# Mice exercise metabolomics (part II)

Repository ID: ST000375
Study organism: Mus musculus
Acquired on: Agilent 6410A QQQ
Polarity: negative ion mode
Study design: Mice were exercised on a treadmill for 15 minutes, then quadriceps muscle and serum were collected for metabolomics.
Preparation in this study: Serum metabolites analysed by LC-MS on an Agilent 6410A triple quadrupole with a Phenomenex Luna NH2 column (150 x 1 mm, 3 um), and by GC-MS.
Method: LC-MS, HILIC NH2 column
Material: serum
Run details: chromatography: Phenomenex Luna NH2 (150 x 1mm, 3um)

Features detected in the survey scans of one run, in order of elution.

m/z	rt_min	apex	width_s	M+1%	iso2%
285.100	19.53	1.0e3	15	-	-
211.933	19.53	9.0e2	16	-	-
256.238	19.53	8.1e2	24	-	-
334.150	19.53	7.2e2	15	-	-
1040.044	19.55	8.8e2	31	-	-
444.242	19.56	7.5e2	26	-	-
276.931	19.58	9.4e2	15	-	-
171.139	19.58	9.2e2	20	-	-
196.907	19.60	1.5e3	38	-	-
503.278	19.61	1.6e3	116	-	-
299.824	19.61	1.1e3	14	-	-
193.057	19.61	9.2e2	19	-	-
505.276	19.61	8.3e2	73	-	-
208.073	19.63	9.5e2	21	-	-
198.958	19.65	1.1e3	22	-	-
256.241	19.65	7.4e2	28	-	-
164.841	19.65	6.6e2	12	-	-
209.936	19.66	2.2e3	11	-	-
489.279	19.66	1.3e3	28	-	-
143.111	19.66	9.3e2	52	-	-
221.846	19.68	8.2e2	16	-	-
274.884	19.70	1.1e3	60	-	-
414.878	19.70	7.5e2	34	-	-
513.296	19.70	7.1e2	12	-	-
259.924	19.71	1.2e3	43	-	-
380.907	19.71	7.0e2	5	-	-
335.904	19.73	1.4e3	55	-	-
325.022	19.73	1.0e3	32	-	-
515.280	19.73	6.9e2	39	-	-
293.893	19.73	6.9e2	9	-	-
366.891	19.75	1.7e3	31	-	-
268.905	19.75	1.1e3	46	-	-
115.081	19.75	1.0e3	30	-	-
501.267	19.75	8.8e2	19	-	-
352.859	19.76	8.3e2	7	-	-
212.931	19.76	7.3e2	13	-	-
297.828	19.78	1.2e3	8	-	-
211.939	19.78	1.1e3	8	-	-
194.913	19.80	1.6e3	14	-	-
155.952	19.81	1.2e3	12	-	-
